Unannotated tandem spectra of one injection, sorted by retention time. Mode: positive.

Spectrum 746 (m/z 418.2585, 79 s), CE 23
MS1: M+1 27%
<mass>55.1660 56.4480 64.6970 79.9215 88.9781 90.1361 95.9027 138.3609 188.6879 318.4790</mass>
<intensity>100 82 87 95 83 88 84 90 88 90</intensity>

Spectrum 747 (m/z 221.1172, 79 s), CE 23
<mass>53.9557 59.0549 66.9468 82.8752 90.9766 203.0858 221.1171</mass>
<intensity>6 5 6 6 21 27 100</intensity>

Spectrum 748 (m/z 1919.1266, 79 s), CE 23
<mass>173.6624 208.4027 348.1964 540.7770 700.4417 770.7288 771.2004 1034.4229 1064.7318 1171.3735 1175.9922 1443.0272 1790.6238</mass>
<intensity>73 69 68 89 100 75 75 82 71 76 91 87 88</intensity>

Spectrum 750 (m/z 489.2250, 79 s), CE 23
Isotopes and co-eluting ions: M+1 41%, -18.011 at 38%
<mass>64.2877 86.5258 91.1993 115.5350 140.1986 187.8507 303.5532 489.2249</mass>
<intensity>9 7 7 7 7 7 7 100</intensity>

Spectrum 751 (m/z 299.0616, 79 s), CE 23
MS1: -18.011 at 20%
<mass>56.9254 225.1276 242.9377 242.9535 265.1570</mass>
<intensity>68 100 75 86 67</intensity>

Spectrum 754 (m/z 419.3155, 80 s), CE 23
<mass>54.9836 96.8885 124.9829 132.9417 137.1245 138.0955 209.0127</mass>
<intensity>95 91 83 100 92 84 89</intensity>

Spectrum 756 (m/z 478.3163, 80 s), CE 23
<mass>51.0471 51.0745 78.9956 93.8899 188.8410 315.9542 338.6638 417.3741</mass>
<intensity>86 88 80 82 83 88 100 93</intensity>

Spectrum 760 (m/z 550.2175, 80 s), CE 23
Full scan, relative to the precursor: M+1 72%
<mass>91.0917 112.1259 174.1265 239.1868 322.3750 358.3619 385.0899</mass>
<intensity>66 73 77 100 68 68 74</intensity>

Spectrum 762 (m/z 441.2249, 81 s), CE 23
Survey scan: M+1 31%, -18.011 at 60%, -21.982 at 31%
<mass>98.9559 137.8864 151.9270 175.1992 219.1371 227.8871 248.2037 333.8207 395.3538 441.2246</mass>
<intensity>5 4 5 5 4 5 4 5 5 100</intensity>

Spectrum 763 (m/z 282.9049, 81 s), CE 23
<mass>64.9297 71.9584 88.9780 107.1124 113.0852 115.0584 168.9112 268.9977</mass>
<intensity>88 89 100 81 92 82 81 99</intensity>

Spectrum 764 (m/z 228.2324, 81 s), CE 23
<mass>89.9352 111.0491 165.0720 228.2321</mass>
<intensity>21 18 23 100</intensity>

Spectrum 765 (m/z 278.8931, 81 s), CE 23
<mass>83.8898 95.0709 203.0852</mass>
<intensity>20 20 100</intensity>

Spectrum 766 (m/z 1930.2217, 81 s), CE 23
<mass>198.6246 201.3032 290.7967 431.5423 1594.1704</mass>
<intensity>86 96 100 89 95</intensity>

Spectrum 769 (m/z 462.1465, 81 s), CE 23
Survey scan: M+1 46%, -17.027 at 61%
<mass>96.1303 107.0288 148.9468 219.0322 224.8794 337.7539 372.3355 406.4407</mass>
<intensity>79 97 100 99 88 85 90 87</intensity>

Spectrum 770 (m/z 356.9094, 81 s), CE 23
<mass>73.0467 115.0719 287.0072 289.1808</mass>
<intensity>75 44 100 40</intensity>

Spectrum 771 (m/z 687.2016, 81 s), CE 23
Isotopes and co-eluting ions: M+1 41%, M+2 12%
<mass>137.8719 142.8505 182.1193 222.8134</mass>
<intensity>79 91 92 100</intensity>

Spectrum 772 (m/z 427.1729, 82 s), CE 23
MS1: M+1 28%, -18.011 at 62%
<mass>52.0819 73.9878 95.0703 144.9711 230.8491 403.1984 427.1730</mass>
<intensity>26 25 22 23 23 23 100</intensity>

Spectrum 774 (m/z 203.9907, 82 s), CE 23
<mass>48.0647 49.9321 81.9481 89.9296 125.0420 149.1309 191.8568 203.9906</mass>
<intensity>17 13 15 14 12 13 14 100</intensity>

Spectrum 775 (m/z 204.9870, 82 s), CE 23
<mass>92.9839 101.0724 102.9325 204.9865</mass>
<intensity>11 10 12 100</intensity>

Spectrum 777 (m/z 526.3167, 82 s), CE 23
<mass>62.6959 67.8782 68.5730 85.5003 164.9813 212.2709 454.3639</mass>
<intensity>81 83 100 83 86 99 91</intensity>

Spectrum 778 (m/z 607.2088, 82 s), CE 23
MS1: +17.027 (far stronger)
<mass>85.9699 92.0723 98.9024 235.0952 258.7586 393.8793 532.6972</mass>
<intensity>94 87 94 86 99 100 98</intensity>

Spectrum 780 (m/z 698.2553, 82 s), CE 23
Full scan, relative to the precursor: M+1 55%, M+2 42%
<mass>78.0056 80.9478 108.8772 202.0657 203.0850 221.0847 239.0948 295.1038 369.1225 464.6887</mass>
<intensity>22 23 25 34 100 33 48 77 33 24</intensity>

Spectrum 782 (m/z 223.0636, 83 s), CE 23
<mass>51.0041 67.9940 91.9176 110.9612 150.8211 223.0636</mass>
<intensity>13 11 12 12 12 100</intensity>

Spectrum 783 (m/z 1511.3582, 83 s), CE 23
<mass>159.7988 257.7937 289.5079 447.7140 1174.7974</mass>
<intensity>91 86 100 91 91</intensity>

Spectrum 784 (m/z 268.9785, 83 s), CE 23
<mass>50.4899 57.8554 59.7775 63.1573 63.5587 65.5274 67.7870 78.9900 81.0005 88.3821 100.8854 151.6059 166.3675</mass>
<intensity>84 90 100 81 86 83 86 77 86 82 81 85 79</intensity>

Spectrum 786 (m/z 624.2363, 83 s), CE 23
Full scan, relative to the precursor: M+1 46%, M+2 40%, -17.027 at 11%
<mass>81.0623 221.0848 295.1019 323.3411 519.9546</mass>
<intensity>76 99 100 86 78</intensity>

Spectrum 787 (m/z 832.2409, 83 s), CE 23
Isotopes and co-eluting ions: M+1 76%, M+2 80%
<mass>174.0724 221.0850 225.0439 239.0952 281.0508 295.1037 299.0615 345.0854 355.0700 415.0367 429.0889 503.1080 642.9750</mass>
<intensity>9 13 9 14 18 8 31 8 100 16 25 10 8</intensity>

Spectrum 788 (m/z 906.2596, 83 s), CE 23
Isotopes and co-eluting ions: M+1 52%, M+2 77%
<mass>111.9965 164.0889 204.2030 340.1552 351.3534 355.0724 429.0893 558.1013</mass>
<intensity>38 44 37 36 39 49 100 45</intensity>

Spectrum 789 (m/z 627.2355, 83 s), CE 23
<mass>72.4783 164.8143 185.3422 551.2072</mass>
<intensity>80 84 100 83</intensity>

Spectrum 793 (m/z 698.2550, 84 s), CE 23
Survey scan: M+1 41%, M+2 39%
<mass>80.9479 82.9451 94.8613 107.8816 142.9134 296.0591 329.1855 347.2580 473.0240 641.7264</mass>
<intensity>100 86 77 80 79 76 82 77 74 76</intensity>

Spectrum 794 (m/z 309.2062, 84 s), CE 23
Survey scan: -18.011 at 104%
<mass>51.9907 55.9807 89.1260 90.9771 113.0217 143.0349 171.9915 200.0439 212.9986</mass>
<intensity>77 76 83 100 74 93 77 80 86</intensity>

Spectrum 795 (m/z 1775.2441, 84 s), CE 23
<mass>174.8862 190.0244 215.9256 247.4621 301.0375 667.5841 668.5475 785.0010 894.6304 1079.6130 1193.5564 1703.1714</mass>
<intensity>87 100 92 88 91 97 89 82 95 86 80 93</intensity>

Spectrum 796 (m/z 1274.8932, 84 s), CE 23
<mass>160.8070 182.8326 212.2367 288.9919 404.8655 550.5471 801.9588 950.2950</mass>
<intensity>91 85 96 87 89 100 93 87</intensity>

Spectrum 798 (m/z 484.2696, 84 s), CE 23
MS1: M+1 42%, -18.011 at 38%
<mass>52.0615 55.9292 119.0230 128.1239 168.8709 190.0334 221.9744 274.1563 375.8853 484.2747</mass>
<intensity>36 38 37 42 41 36 36 42 46 100</intensity>

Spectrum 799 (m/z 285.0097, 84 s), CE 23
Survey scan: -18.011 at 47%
<mass>60.9860 86.9210 144.8915</mass>
<intensity>93 100 89</intensity>

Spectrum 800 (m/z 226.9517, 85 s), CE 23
<mass>74.0260 161.0354 208.8618</mass>
<intensity>99 100 97</intensity>

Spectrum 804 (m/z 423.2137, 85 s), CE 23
<mass>89.0478 158.9411 304.3054 336.0943 349.8454 423.2139</mass>
<intensity>11 8 11 8 8 100</intensity>

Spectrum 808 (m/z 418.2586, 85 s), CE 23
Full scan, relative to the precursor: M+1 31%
<mass>51.9341 58.9007 82.9876 137.8225 260.2246 291.7100</mass>
<intensity>92 91 95 91 91 100</intensity>

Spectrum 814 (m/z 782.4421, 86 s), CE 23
<mass>256.8205 314.7791 372.7383 374.7343 430.6966 432.6935 434.6902 488.6557 490.6520 546.6152 548.6107 550.6072 606.5692 608.5656</mass>
<intensity>24 19 30 21 85 100 28 35 65 28 77 39 28 26</intensity>

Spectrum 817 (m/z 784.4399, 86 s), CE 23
<mass>256.8208 258.8178 372.7374 374.7347 430.6968 432.6933 434.6903 488.6548 490.6518 548.6113 550.6073 552.6043 608.5668 610.5618</mass>
<intensity>30 21 16 33 46 100 73 23 60 44 71 22 33 20</intensity>

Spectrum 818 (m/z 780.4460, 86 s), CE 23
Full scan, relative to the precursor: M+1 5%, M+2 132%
<mass>254.8238 256.8207 314.7801 370.7410 372.7384 428.7014 430.6968 432.6940 488.6557 490.6526 546.6144 548.6108 604.5734 606.5685</mass>
<intensity>26 20 17 14 31 34 100 52 64 48 55 60 21 30</intensity>

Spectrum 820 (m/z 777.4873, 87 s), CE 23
<mass>82.9449 254.8245 283.1732 318.9227 428.7000 430.6974 486.6595 488.6555 544.8569 546.6153 652.0074</mass>
<intensity>38 37 30 31 100 69 48 63 33 60 31</intensity>

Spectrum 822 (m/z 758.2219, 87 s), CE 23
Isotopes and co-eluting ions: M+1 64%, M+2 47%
<mass>149.0452 167.0558 221.0848 225.0433 239.0952 281.0517 299.0618 341.0162 355.0699 359.0287 415.0363 429.0885 503.1070 758.2245</mass>
<intensity>9 16 17 6 17 29 100 9 39 31 40 58 47 9</intensity>

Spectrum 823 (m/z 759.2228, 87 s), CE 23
<mass>221.0846 239.0959 281.0519 299.0623 300.0622 355.0705 356.0717 359.0272 415.0368 416.0375 429.0896 430.0893 503.1088 504.1074</mass>
<intensity>24 20 36 100 62 37 21 42 28 34 46 54 34 50</intensity>

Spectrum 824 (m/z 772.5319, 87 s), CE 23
<mass>102.9592 155.0268 174.8860 424.6805</mass>
<intensity>63 68 65 100</intensity>

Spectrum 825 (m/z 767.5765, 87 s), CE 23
<mass>85.0434 137.0512 140.9506 167.0173 226.8095 491.2614 515.3453 546.8508 559.4621 585.8986 611.4915 673.1710</mass>
<intensity>93 88 94 84 94 97 92 83 100 91 94 92</intensity>

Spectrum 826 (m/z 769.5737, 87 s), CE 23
<mass>209.8090 286.1227 303.8167 575.6268 648.7949 688.5766</mass>
<intensity>88 86 94 100 94 95</intensity>

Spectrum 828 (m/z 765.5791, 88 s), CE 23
<mass>80.9480 110.9521 396.8382 624.7413</mass>
<intensity>94 93 83 100</intensity>

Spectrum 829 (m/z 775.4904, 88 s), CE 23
<mass>82.9448 118.0221 133.8566 140.9164 312.7827 373.6633 428.6999 486.6569 509.9046 544.6199 645.2343</mass>
<intensity>42 34 33 41 46 35 100 52 36 51 36</intensity>

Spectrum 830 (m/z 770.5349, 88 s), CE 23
<mass>150.9925 219.7887 229.7394 447.0271 461.6707 470.0561 472.7759 538.5991</mass>
<intensity>89 95 91 96 100 98 100 97</intensity>

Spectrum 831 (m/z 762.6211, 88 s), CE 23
<mass>200.8922 238.2782 296.9387 301.0591 302.0598 398.8723 505.1070</mass>
<intensity>39 38 35 100 48 35 45</intensity>

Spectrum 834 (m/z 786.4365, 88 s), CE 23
<mass>256.8207 258.8171 374.7353 376.7327 430.6967 432.6935 434.6908 436.6877 490.6524 548.6107 550.6077 552.6049 610.5616 612.5615</mass>
<intensity>30 25 26 22 23 77 100 44 41 21 73 68 35 21</intensity>

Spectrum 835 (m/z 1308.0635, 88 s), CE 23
<mass>664.5292 666.5248 778.4482 780.3535 780.4455 782.4419 784.4391 786.4367 954.3222 956.3192 958.3149 960.3160 1014.2818 1016.2736</mass>
<intensity>4 5 16 2 60 100 59 16 3 10 15 6 4 5</intensity>

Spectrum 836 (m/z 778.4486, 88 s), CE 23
<mass>196.8656 254.8238 256.8209 312.7821 314.7793 370.7411 372.7376 428.7000 430.6967 486.6589 488.6554 544.6188 546.6131 604.5721</mass>
<intensity>13 30 16 22 12 30 31 75 100 46 69 38 90 40</intensity>

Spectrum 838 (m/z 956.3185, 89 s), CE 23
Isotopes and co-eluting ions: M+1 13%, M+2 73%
<mass>430.6958 432.6951 490.6513 546.6154 548.6099 604.5717 606.5693 608.5658 662.5289 664.5278 666.5249 722.4857 780.4473 782.4426</mass>
<intensity>33 25 37 52 81 26 45 23 47 100 55 24 27 28</intensity>

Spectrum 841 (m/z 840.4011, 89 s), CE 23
<mass>198.8622 254.8238 256.8206 430.6969 432.6934 488.6570 490.6513 546.6151 548.6127 606.5684 608.5647 780.4480 782.4444 784.4357</mass>
<intensity>36 34 34 44 67 36 62 33 39 38 40 63 100 46</intensity>

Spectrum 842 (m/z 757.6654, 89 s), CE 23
<mass>80.9477 149.0450 167.0558 221.0848 239.0953 281.0507 295.1040 299.0619 341.0176 355.0696 359.0287 415.0358 429.0885 503.1059</mass>
<intensity>7 11 11 25 23 41 9 100 15 36 40 43 81 67</intensity>

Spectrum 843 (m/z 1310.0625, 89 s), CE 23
<mass>666.5251 668.5227 778.4477 780.4445 782.4418 784.4390 786.4361 788.4358 956.3162 958.3163 960.3134 962.3102 1016.2761 1018.2751</mass>
<intensity>6 4 6 45 93 100 43 9 7 16 15 3 6 5</intensity>

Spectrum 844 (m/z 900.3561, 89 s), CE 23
<mass>256.8216 430.6963 432.6942 488.6540 490.6520 492.6516 548.6119 550.6082 606.5699 608.5647 664.5286 666.5293 782.4436 784.4422</mass>
<intensity>26 48 65 41 43 31 100 89 43 37 33 29 29 31</intensity>

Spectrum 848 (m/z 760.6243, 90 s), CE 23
<mass>239.0953 281.0518 282.0527 299.0614 300.0627 301.0583 355.0701 357.0687 359.0301 417.0364 429.0870 431.0860 504.1070 505.1050</mass>
<intensity>31 31 22 100 43 56 26 32 25 25 26 57 21 66</intensity>

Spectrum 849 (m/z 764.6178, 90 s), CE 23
<mass>160.1062 305.3514 329.2112 587.2262 707.5914</mass>
<intensity>78 90 100 88 82</intensity>

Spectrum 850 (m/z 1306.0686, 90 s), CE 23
<mass>662.5314 664.5287 666.5266 776.4504 778.4479 780.4444 782.4414 784.4396 786.4369 788.4318 954.3257 956.3168 958.3154 1014.2722</mass>
<intensity>2 5 3 4 38 100 100 31 5 2 10 15 11 4</intensity>

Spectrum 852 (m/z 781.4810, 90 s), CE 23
<mass>82.9449 256.8218 314.7794 372.7394 374.7357 430.6949 432.6936 434.6912 488.6555 490.6517 548.6114 550.6082 606.5653 608.5668</mass>
<intensity>42 34 29 28 36 76 100 31 41 64 66 30 29 28</intensity>

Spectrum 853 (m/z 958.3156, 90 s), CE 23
<mass>430.6974 432.6932 490.6518 546.6144 548.6111 550.6075 606.5684 608.5670 664.5283 666.5244 668.5240 724.4860 782.4409 784.4417</mass>
<intensity>23 41 48 31 66 59 50 52 57 100 41 24 43 29</intensity>

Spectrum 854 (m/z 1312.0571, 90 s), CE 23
<mass>228.9249 666.5289 668.5225 778.4455 780.4454 782.4418 784.4394 786.4355 788.4329 790.4264 958.3091 960.3135 962.3088 1018.2717</mass>
<intensity>3 4 6 3 17 57 100 78 29 3 6 13 10 5</intensity>

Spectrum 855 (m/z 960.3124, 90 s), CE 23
<mass>430.6970 432.6942 490.6522 548.6135 550.6074 552.6060 608.5685 610.5632 664.5290 666.5229 668.5209 670.5201 726.4796 784.4382</mass>
<intensity>27 31 39 54 100 39 60 56 41 85 70 36 35 41</intensity>

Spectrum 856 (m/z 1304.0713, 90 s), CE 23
<mass>662.5322 664.5287 776.4503 778.4478 780.4446 782.4410 784.4402 786.4353 788.4367 952.3217 954.3195 956.3152 1012.2838 1014.2790</mass>
<intensity>4 4 10 56 100 44 12 7 3 4 16 15 4 3</intensity>

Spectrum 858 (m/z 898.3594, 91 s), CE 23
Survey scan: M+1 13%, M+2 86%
<mass>256.8217 430.6976 432.6950 488.6564 490.6528 546.6137 548.6102 550.6071 604.5743 606.5685 608.5646 666.5251 780.4466 782.4440</mass>
<intensity>54 100 79 63 82 64 95 59 53 90 38 36 54 55</intensity>

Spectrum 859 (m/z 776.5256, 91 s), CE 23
<mass>100.0819 196.8659 254.8252 312.7833 328.8739 358.2843 358.8900 370.7419 424.6812 428.6995 486.6590 544.6161 602.5751</mass>
<intensity>7 11 23 20 7 8 8 34 9 100 62 63 31</intensity>

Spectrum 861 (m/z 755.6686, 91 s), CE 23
<mass>80.9480 82.9450 92.9355 144.8485 164.9937 173.0660 295.2098 363.4492 658.4965</mass>
<intensity>100 84 51 54 56 49 56 50 56</intensity>

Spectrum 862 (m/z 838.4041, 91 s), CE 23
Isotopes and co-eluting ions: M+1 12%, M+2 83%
<mass>254.8231 256.8222 428.6987 430.6967 432.6943 465.0881 488.6559 546.6132 548.6125 606.5687 676.2662 778.4499 780.4456 782.4420</mass>
<intensity>32 55 37 91 36 36 91 91 60 40 32 58 100 57</intensity>

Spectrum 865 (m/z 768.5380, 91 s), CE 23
<mass>162.9139 222.1114 243.3044 258.9668 286.0216</mass>
<intensity>93 87 81 100 84</intensity>

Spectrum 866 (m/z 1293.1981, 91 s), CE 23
<mass>248.1754 585.3003 776.4460 778.4496 780.4456 782.4416 784.4368 786.4393 866.4460 956.3190 958.3170 960.3101 1014.2793 1016.2808</mass>
<intensity>7 7 7 26 64 100 52 17 7 13 26 14 12 19</intensity>

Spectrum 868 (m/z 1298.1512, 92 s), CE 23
<mass>229.9539 409.9206 520.6342 776.4520 778.4511 780.4465 782.4420 782.5253 784.4391 786.4353 788.4380 956.3192 958.3128 1018.2733</mass>
<intensity>8 7 9 14 27 81 100 11 62 23 9 26 33 9</intensity>

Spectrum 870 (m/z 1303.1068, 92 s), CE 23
<mass>185.8844 220.2160 225.8935 664.5201 776.4518 778.4472 780.4452 782.4413 784.4385 786.4365 954.3235 956.3176 958.3145 1018.2741</mass>
<intensity>4 4 4 5 7 41 100 98 64 17 13 28 20 5</intensity>

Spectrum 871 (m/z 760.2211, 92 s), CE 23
<mass>239.0951 281.0512 299.0618 300.0625 301.0598 355.0701 356.0720 357.0686 361.0266 415.0365 417.0356 429.0896 431.0870 505.1043</mass>
<intensity>39 27 100 33 37 33 20 38 25 38 48 41 52 64</intensity>

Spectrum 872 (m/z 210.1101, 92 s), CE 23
<mass>50.0755 79.0417 107.8495 136.0837 210.1100</mass>
<intensity>1 1 1 2 100</intensity>

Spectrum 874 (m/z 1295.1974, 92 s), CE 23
<mass>254.3098 776.4543 778.4480 780.4438 782.4422 784.4379 786.4333 950.3220 956.3256 958.3184 960.3116 1014.2839 1016.2766 1241.6848</mass>
<intensity>9 20 36 53 81 100 50 10 15 25 14 12 15 9</intensity>

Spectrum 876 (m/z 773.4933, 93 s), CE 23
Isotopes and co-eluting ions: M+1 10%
<mass>103.9526 140.8416 147.9788 150.1934 159.9016 389.4152 456.6924 488.6577</mass>
<intensity>74 72 76 100 74 93 82 96</intensity>

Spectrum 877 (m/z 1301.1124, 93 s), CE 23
<mass>190.1753 664.5266 776.4507 778.4487 780.4448 780.5307 782.4403 784.4369 786.4348 788.4313 954.3220 956.3191 958.3149 1022.2740</mass>
<intensity>5 9 16 52 100 10 82 35 14 8 14 16 9 7</intensity>

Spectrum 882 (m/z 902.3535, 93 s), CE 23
<mass>138.9068 157.1279 215.1544 253.7650 318.0411 434.6898 480.3705 488.6557 490.6522 550.6075 552.6053 608.5693 668.5217 786.4376</mass>
<intensity>40 34 36 34 36 60 37 39 70 100 80 45 65 40</intensity>

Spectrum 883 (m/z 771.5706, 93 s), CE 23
<mass>167.1290 179.2041 275.0835 308.9985</mass>
<intensity>94 100 88 81</intensity>

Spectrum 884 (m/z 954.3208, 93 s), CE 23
<mass>428.7005 430.6979 488.6552 544.6183 546.6136 548.6116 604.5739 606.5706 662.5322 664.5292 720.4868 722.4860 778.4452 780.4432</mass>
<intensity>29 38 36 31 98 53 51 43 78 100 21 21 30 49</intensity>

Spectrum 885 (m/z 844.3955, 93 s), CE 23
<mass>88.9121 354.9884 432.6978 434.6927 490.6555 492.6507 550.6049 552.6055 726.7161 782.4418 784.4448</mass>
<intensity>45 47 54 60 55 75 90 100 52 78 78</intensity>

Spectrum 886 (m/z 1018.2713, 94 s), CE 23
<mass>432.6943 490.6533 548.6103 550.6071 552.6053 606.5663 608.5669 664.5306 666.5239 668.5225 724.4853 782.4420 784.4382 786.4357</mass>
<intensity>31 23 93 77 26 22 52 42 100 79 20 58 64 33</intensity>

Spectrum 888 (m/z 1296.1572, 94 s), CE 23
<mass>363.2165 778.4518 780.4434 780.5160 782.4420 784.4388 786.4377 788.4376 898.3498 954.3237 956.3224 958.3162 962.3143 1014.2748</mass>
<intensity>9 42 100 8 82 36 23 11 11 21 32 17 9 16</intensity>

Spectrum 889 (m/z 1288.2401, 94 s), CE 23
<mass>154.9033 449.2906 535.8672 778.4510 780.4387 782.4401 784.4385 786.4380 843.3511 954.3206 956.3168 958.3177 960.3153 1074.2307</mass>
<intensity>12 12 13 44 60 100 54 22 12 24 60 57 32 15</intensity>

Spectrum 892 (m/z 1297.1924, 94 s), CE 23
<mass>311.2680 682.0242 776.4551 778.4485 780.4413 782.4392 784.4365 786.4366 788.4357 952.3285 956.3254 958.3168 960.3168 1020.2791</mass>
<intensity>15 15 25 89 76 97 100 83 21 16 20 34 31 22</intensity>

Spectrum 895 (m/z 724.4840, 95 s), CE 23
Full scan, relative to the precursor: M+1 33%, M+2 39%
<mass>80.9480 254.8239 256.8205 258.8185 314.7804 370.7413 372.7381 374.7346 376.7324 430.6956 432.6938 434.6923 488.6552 490.6532</mass>
<intensity>24 58 100 34 23 17 85 67 27 49 79 17 23 42</intensity>

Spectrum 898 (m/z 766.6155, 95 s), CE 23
<mass>85.7242 93.9387 97.8274 142.8424 285.4431 452.6180 655.7753</mass>
<intensity>80 87 73 80 100 87 85</intensity>

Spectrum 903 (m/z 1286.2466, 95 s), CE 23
<mass>345.2170 530.5032 596.4523 778.4465 780.4450 782.4424 784.4383 786.4370 954.3164 956.3165 958.3187 960.3126 962.3040 964.3071</mass>
<intensity>15 16 17 50 100 91 58 25 65 91 66 25 26 25</intensity>

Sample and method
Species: Homo sapiens
Mass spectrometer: Thermo Orbitrap Exploris 240
Treatment: mock infection
Time: 72 hours post infection
Strain: HFF-hTERT fibroblasts
Material: cultured fibroblast cells
Sample: infection status: Uninfected
Project: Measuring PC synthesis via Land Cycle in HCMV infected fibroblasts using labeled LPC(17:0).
